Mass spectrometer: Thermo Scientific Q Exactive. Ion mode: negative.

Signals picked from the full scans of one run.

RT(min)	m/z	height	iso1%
11.38	75.009	9.3e5	-
11.38	105.989	8.4e5	-
11.38	125.900	5.9e5	-
11.38	205.051	4.3e5	-
11.38	244.952	3.1e5	-
11.38	153.059	2.3e5	-
11.39	87.027	3.9e5	-
11.39	245.246	2.9e5	-
11.39	86.000	8.7e5	-
11.39	92.007	4.1e5	-
11.39	102.046	3.1e5	-
11.39	174.038	2.5e5	-
11.39	118.001	2.5e5	-
11.40	211.073	5.5e5	-
11.40	191.020	3.9e5	-
11.41	91.031	1.1e6	-
11.41	92.063	4.6e5	-
11.41	118.083	2.7e5	-
11.41	185.171	5.4e5	-
11.42	220.946	4.0e5	-
11.42	185.155	1.7e6	-
11.42	125.900	5.5e5	-
11.42	169.070	2.1e5	-
11.43	118.023	9.4e5	-
11.43	148.052	7.1e5	-
11.43	115.040	7.0e5	-
11.43	135.048	3.2e5	-
11.43	75.000	8.3e5	-
11.43	231.098	2.9e5	-
11.44	91.031	1.1e6	-
11.44	381.150	4.3e5	-
11.44	326.097	2.4e5	-
11.44	303.103	2.2e5	-
11.44	148.044	4.2e5	-
11.45	565.229	1.6e6	-
11.45	183.061	2.9e5	-
11.45	232.083	3.4e5	-
11.45	74.044	2.5e5	-
11.46	244.975	9.1e5	-
11.46	220.949	5.0e5	-
11.46	92.006	4.4e5	-
11.46	184.981	6.0e5	-
11.46	212.093	5.5e5	10
11.46	244.951	2.9e5	-
11.46	74.004	2.4e5	-
11.46	212.068	2.3e5	-
11.47	75.009	1.0e6	-
11.47	115.040	7.5e5	-
11.47	156.027	6.1e5	-
11.48	87.009	6.5e5	-
11.48	116.973	3.8e5	-
11.48	289.050	2.6e5	-
11.48	256.083	2.4e5	-
11.48	116.979	2.3e5	-
11.48	303.145	2.2e5	-
11.49	184.978	4.8e5	-
11.49	378.141	1.2e6	-
11.50	129.019	5.2e5	-
11.50	103.040	2.9e5	-
11.51	106.041	8.3e5	-
11.51	152.056	2.3e5	-
11.52	377.147	5.5e5	-
11.53	288.109	3.8e5	-
11.53	185.157	1.4e6	-
11.53	245.221	7.1e5	-
11.53	275.114	6.5e5	18
11.53	75.000	6.4e5	-
11.53	92.063	3.5e5	-
11.53	248.197	2.6e5	-
11.53	74.044	2.1e5	-
11.54	115.040	7.6e5	-
11.54	184.978	3.6e5	-
11.55	75.009	9.5e5	-
11.55	245.220	6.4e5	-
11.55	244.972	5.4e5	-
11.55	223.056	4.6e5	-
11.55	220.946	3.5e5	-
11.56	134.895	6.1e5	-
11.56	221.158	4.3e5	-
11.57	119.026	2.9e5	-
11.57	87.009	6.6e5	-
11.58	119.017	7.6e5	-
11.58	184.997	1.1e6	-
11.58	304.061	8.3e5	13
11.58	244.977	5.2e5	-
11.58	220.950	3.4e5	-
11.58	185.174	3.0e5	-
11.58	92.007	2.6e5	-
11.58	247.949	2.3e5	-
11.58	140.964	2.2e5	-
11.60	221.156	2.2e5	-
11.62	185.155	7.0e5	-
11.62	245.217	3.8e5	-
11.62	114.056	2.4e5	-
11.66	285.002	4.4e5	-
11.66	205.072	6.2e5	-
11.66	106.041	3.4e5	-
11.66	156.030	2.6e5	-
11.66	174.041	2.2e5	-
11.67	191.056	2.9e5	-
11.68	141.070	2.2e5	-
11.69	138.020	1.7e6	6
11.69	185.158	3.1e5	-
11.70	135.021	2.3e5	-
11.70	94.030	1.4e6	7
11.71	233.103	2.8e5	-
11.72	140.963	2.2e5	-
11.73	135.021	2.0e5	-
11.74	308.099	2.3e5	15
11.74	664.118	2.2e5	28
11.74	140.963	2.2e5	-
11.77	135.021	2.4e5	-
11.78	126.905	4.9e5	-
11.78	104.007	4.3e5	-
11.79	114.936	8.3e5	-
11.79	359.125	2.5e5	-
11.81	135.021	2.4e5	-
11.83	784.151	5.3e5	35
11.84	232.083	3.1e5	11
11.85	391.572	2.1e5	-
11.86	140.963	2.2e5	-
11.87	114.936	9.2e5	-
11.88	189.041	4.6e5	-
11.90	141.069	2.1e5	-
11.90	288.109	3.0e5	14
11.92	179.038	8.6e5	-
11.98	114.936	1.0e6	-
11.98	296.942	8.7e5	-
11.98	141.071	2.1e5	-
11.99	172.958	2.2e5	-
12.01	152.002	4.4e5	-
12.03	140.964	2.2e5	-
12.06	181.010	3.9e5	-
12.07	132.965	2.1e5	-
12.09	141.071	2.2e5	-
12.10	119.017	9.5e5	-
12.10	664.118	4.3e5	29
12.10	205.072	7.6e5	9
12.12	114.936	1.3e6	-
12.14	234.976	2.5e5	-
12.22	296.952	1.6e6	6
12.22	177.040	3.8e5	-
12.23	98.967	5.1e5	-
12.23	235.954	3.4e5	-
12.25	320.093	1.6e6	-
12.26	100.986	2.2e5	-
12.27	114.936	1.6e6	-
12.27	106.041	3.2e5	-
12.28	133.064	3.4e5	-
12.28	347.103	2.7e5	-
12.31	179.038	8.2e5	-
12.32	132.966	3.3e5	-
12.35	112.937	1.2e6	-
12.35	148.053	2.5e5	-
12.36	262.093	2.8e5	-
12.37	106.041	5.1e5	-
12.37	132.964	3.4e5	-
12.37	140.963	2.2e5	-
12.37	199.056	2.1e5	-
12.38	193.035	1.7e6	8
12.38	133.063	3.5e5	-
12.38	141.070	2.0e5	-
12.40	116.935	1.0e6	4
12.40	106.041	3.8e5	-
12.40	132.966	3.7e5	8
12.40	140.964	2.1e5	-
12.45	143.108	3.9e5	-
12.45	133.062	3.1e5	-
12.51	132.965	4.1e5	-
12.51	140.963	2.1e5	-
12.52	127.897	7.5e5	-
12.52	132.868	5.4e5	-
12.52	134.865	2.5e5	-
12.52	179.038	8.1e5	-
12.54	141.071	2.0e5	-
12.55	86.000	1.6e6	-
12.56	112.986	7.5e5	-
12.59	118.014	4.7e5	-
12.59	118.092	4.6e5	-
12.60	133.064	3.5e5	-
12.61	74.025	1.0e6	-
12.63	74.025	1.0e6	-
12.64	203.029	2.3e5	-
12.65	114.936	1.3e6	-
12.65	132.966	4.6e5	-
12.65	305.907	2.4e5	-
12.65	118.010	5.9e5	-
12.67	179.038	7.6e5	-
12.67	158.043	4.1e5	-
12.67	259.091	3.5e5	-
12.67	304.135	3.0e5	-
12.68	202.033	2.6e5	-
12.68	353.050	2.3e5	-
12.69	74.025	1.2e6	-
12.70	200.054	1.3e6	-
12.70	133.063	4.9e5	-
12.70	294.013	4.2e5	-
12.70	146.102	2.3e5	-
12.71	72.009	5.6e5	-
12.71	117.010	2.3e5	-
12.72	88.040	4.9e5	-
12.72	91.050	3.5e5	-
12.73	118.011	5.6e5	-
12.73	231.024	3.3e5	-
12.74	287.086	2.1e5	-
12.75	233.992	2.6e5	-
12.75	135.895	6.1e5	-
12.75	132.868	4.8e5	-
12.75	132.900	2.8e5	-
12.75	132.030	2.7e5	-
12.76	149.056	1.1e6	-
12.77	168.028	8.4e5	-
12.77	175.036	4.5e5	-
12.77	193.065	2.8e5	-
12.77	144.067	4.5e5	-
12.77	141.071	2.2e5	-
12.78	228.049	3.8e5	13
12.78	179.038	7.6e5	-
12.78	308.082	4.9e5	12
12.79	403.556	1.7e6	28
12.79	308.073	1.5e6	-
12.79	132.966	5.6e5	-
12.79	808.119	2.6e5	27
12.79	140.964	2.1e5	-
12.79	117.010	2.5e5	-
12.79	100.040	2.3e5	-
12.80	133.064	5.6e5	-
12.80	164.039	1.5e6	-
12.80	165.019	2.6e5	-
12.81	118.091	4.0e5	-
12.81	133.062	4.0e5	-
12.81	145.989	2.9e5	-
12.81	146.101	2.3e5	-
12.81	306.243	2.3e5	-
12.82	328.059	1.7e6	-
12.82	132.965	5.6e5	-
12.82	613.161	2.5e5	-
12.82	118.010	5.5e5	-
12.84	146.966	7.4e5	-
12.84	133.064	4.6e5	-
12.84	118.093	4.5e5	-
12.84	306.251	2.4e5	-
12.85	164.039	1.4e6	-
12.85	74.025	1.0e6	-
12.85	179.038	7.5e5	-
12.86	118.010	4.6e5	-
12.86	173.057	2.7e5	-
12.87	135.895	8.7e5	-
12.87	98.967	8.4e5	-
12.87	132.868	4.6e5	-
12.87	132.900	3.5e5	-
12.87	137.892	2.8e5	-
12.87	306.246	2.2e5	-
12.88	304.061	7.7e5	14
12.88	118.014	5.6e5	-
12.88	118.091	4.3e5	-
12.88	441.136	3.3e5	-
12.88	312.937	2.6e5	-
12.89	440.133	1.6e6	-
12.89	279.035	3.0e5	-
12.89	299.025	3.0e5	-
12.89	141.070	2.2e5	-
12.89	406.002	2.0e5	-
12.90	367.057	2.4e5	-
12.91	96.990	3.9e5	-
12.91	225.004	9.1e5	-
12.91	71.014	2.7e5	-
12.92	382.551	1.0e6	7
12.92	235.992	4.7e5	-
12.92	305.045	4.5e5	-
12.92	217.072	3.0e5	-
12.92	132.965	5.4e5	-
12.92	239.998	4.5e5	-
12.93	96.930	7.0e5	-
12.93	191.020	3.1e5	-
12.94	194.906	7.8e5	-
12.94	370.128	4.7e5	-
12.94	245.067	2.4e5	-
12.94	263.069	2.2e5	-
12.95	404.044	1.6e6	11
12.95	260.058	1.1e6	-
12.95	133.064	5.0e5	-
12.95	118.092	3.2e5	-
12.95	314.966	2.9e5	-
12.95	563.124	2.8e5	27
12.95	259.062	2.6e5	-
12.95	337.035	2.3e5	-
12.95	141.070	2.2e5	-
12.95	327.084	2.1e5	-
12.95	96.924	3.8e5	-
12.95	219.051	3.6e5	-
12.95	383.052	2.8e5	-
12.96	132.964	4.7e5	-
12.96	402.028	9.7e5	12
12.97	118.093	2.2e5	-
12.98	238.000	2.5e5	-
13.00	302.534	1.3e6	22
13.00	160.062	9.6e5	-
13.00	293.019	6.0e5	-
13.00	612.095	4.3e5	14
13.00	241.994	4.1e5	-
13.00	344.006	3.0e5	-
13.00	628.057	2.8e5	-
13.00	337.059	2.6e5	-
13.00	200.945	2.1e5	-
13.00	97.959	1.3e6	-
13.00	118.942	1.0e6	-
13.00	178.963	9.7e5	-
13.00	88.988	8.7e5	-
13.00	259.839	7.3e5	-
13.00	195.927	4.3e5	-
13.00	704.042	2.2e5	-
13.00	314.877	2.2e5	-
13.01	216.909	1.7e6	-
13.01	174.937	1.2e6	-
13.01	196.885	8.7e5	-
13.01	79.957	2.7e5	-
13.01	176.917	2.5e5	-
13.03	144.078	8.9e5	7
13.03	535.037	3.1e5	-
13.03	99.926	2.4e5	-
13.06	129.019	1.7e6	8
13.06	87.009	7.8e5	-
13.06	85.029	5.6e5	8
13.06	272.089	4.8e5	-
13.06	252.915	4.7e5	-
13.06	111.009	4.5e5	-
13.06	265.011	2.4e5	-
13.06	419.055	2.3e5	-
13.06	243.029	2.1e5	-
13.09	236.988	1.3e6	-
13.09	127.051	1.0e6	-
13.09	176.019	9.9e5	-
13.09	122.025	9.7e5	-
13.09	128.035	8.2e5	-
13.09	203.056	7.1e5	-
13.09	189.041	7.0e5	-
13.09	227.065	6.5e5	-
13.09	132.868	5.2e5	-
13.09	134.865	3.3e5	-
13.09	235.992	3.3e5	-
13.09	163.025	3.1e5	-
13.09	239.998	2.9e5	-
13.09	566.124	2.2e5	-
13.09	141.072	2.1e5	-
13.09	258.039	2.1e5	-
13.12	613.141	1.6e6	23
13.12	157.014	3.7e5	-
13.12	299.025	3.2e5	-
13.12	156.028	2.9e5	-
13.12	145.007	2.9e5	-
13.12	145.117	2.8e5	-
13.12	167.044	2.3e5	-
13.15	568.058	7.7e5	36
13.15	570.065	4.3e5	-
13.15	432.559	3.9e5	28
13.15	189.052	3.3e5	-
13.15	587.030	2.8e5	-
13.17	354.062	8.5e5	12
13.17	252.486	8.2e5	-
13.17	505.979	5.1e5	-
13.17	244.113	4.9e5	-
13.17	103.040	3.8e5	-
13.17	115.921	3.6e5	-
13.17	335.065	3.0e5	-
13.17	329.031	2.9e5	-
13.17	447.091	2.8e5	-
13.17	131.046	2.6e5	-
13.20	104.069	3.2e5	-
13.20	378.098	3.1e5	-
13.20	343.091	2.6e5	-
13.20	140.964	2.6e5	-
13.20	261.073	2.5e5	-
13.23	194.906	1.1e6	-
13.23	135.040	8.1e5	-
13.23	247.971	4.9e5	-
13.23	92.975	2.9e5	-
13.23	610.114	2.8e5	18
13.23	236.953	2.1e5	-
13.26	186.038	6.7e5	-
13.26	146.966	6.3e5	-
13.26	248.072	4.1e5	-
13.26	104.001	3.4e5	-
13.26	261.062	2.3e5	-
13.26	235.954	2.1e5	-
13.29	78.959	6.4e5	-
13.31	171.006	1.2e6	10
13.31	338.067	8.6e5	13
13.34	323.029	1.4e6	9
13.34	333.060	1.1e6	11
13.34	300.049	7.4e5	9
13.34	205.035	6.4e5	7
13.34	585.047	6.2e5	-
13.34	101.024	5.9e5	-
13.34	289.010	5.8e5	-
13.34	296.052	5.0e5	-
13.34	140.963	2.4e5	-
13.37	535.085	1.3e6	36
13.37	78.959	1.2e6	-
13.37	169.985	7.7e5	-
